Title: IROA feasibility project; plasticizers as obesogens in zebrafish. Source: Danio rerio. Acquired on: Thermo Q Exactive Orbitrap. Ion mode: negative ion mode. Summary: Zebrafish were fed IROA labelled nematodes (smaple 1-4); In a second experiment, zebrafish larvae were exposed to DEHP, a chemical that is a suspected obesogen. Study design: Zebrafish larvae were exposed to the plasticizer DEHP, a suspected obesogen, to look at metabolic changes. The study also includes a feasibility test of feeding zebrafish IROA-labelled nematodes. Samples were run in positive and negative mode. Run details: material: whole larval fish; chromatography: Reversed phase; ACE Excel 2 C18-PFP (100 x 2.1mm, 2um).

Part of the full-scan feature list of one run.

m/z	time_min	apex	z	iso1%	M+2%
309.921	0.60	3.4e4	-	-	-
518.896	0.60	3.4e4	-	-	-
437.865	0.60	3.3e4	-	-	-
620.853	0.60	3.1e4	-	-	-
293.902	0.60	3.0e4	-	-	-
485.862	0.60	2.8e4	-	-	-
190.891	0.60	2.7e4	-	-	-
384.882	0.60	2.7e4	-	-	-
468.888	0.60	2.6e4	-	-	-
482.853	0.60	2.6e4	-	-	-
382.906	0.60	2.6e4	-	-	-
317.910	0.60	2.5e4	-	-	-
314.900	0.60	2.3e4	-	-	-
334.787	0.60	2.2e4	-	-	-
441.867	0.60	2.1e4	-	-	-
112.940	0.60	2.0e4	-	-	-
359.924	0.60	2.0e4	-	-	-
296.882	0.60	2.0e4	-	-	-
150.963	0.60	1.4e5	-	-	-
312.902	0.60	3.4e4	-	-	-
350.890	0.60	3.4e4	-	-	-
636.832	0.60	3.1e4	-	-	-
502.860	0.60	3.0e4	-	-	-
118.966	0.60	3.0e4	-	-	-
266.928	0.60	2.7e4	-	-	-
261.951	0.60	2.4e4	-	-	-
276.954	0.60	2.4e4	-	-	-
326.755	0.60	2.3e4	-	-	-
202.918	0.60	2.2e4	-	-	-
265.924	0.60	2.2e4	-	-	-
493.848	0.60	2.1e4	-	-	-
376.916	0.60	2.1e4	-	-	-
300.882	0.60	2.0e4	-	-	-
316.899	0.60	2.0e4	-	-	-
108.989	0.60	2.0e4	-	-	-
472.903	0.60	1.9e4	-	-	-
196.907	0.61	5.3e4	-	-	-
228.948	0.61	3.7e4	-	-	-
328.879	0.61	3.1e4	-	-	-
408.866	0.61	3.1e4	-	-	-
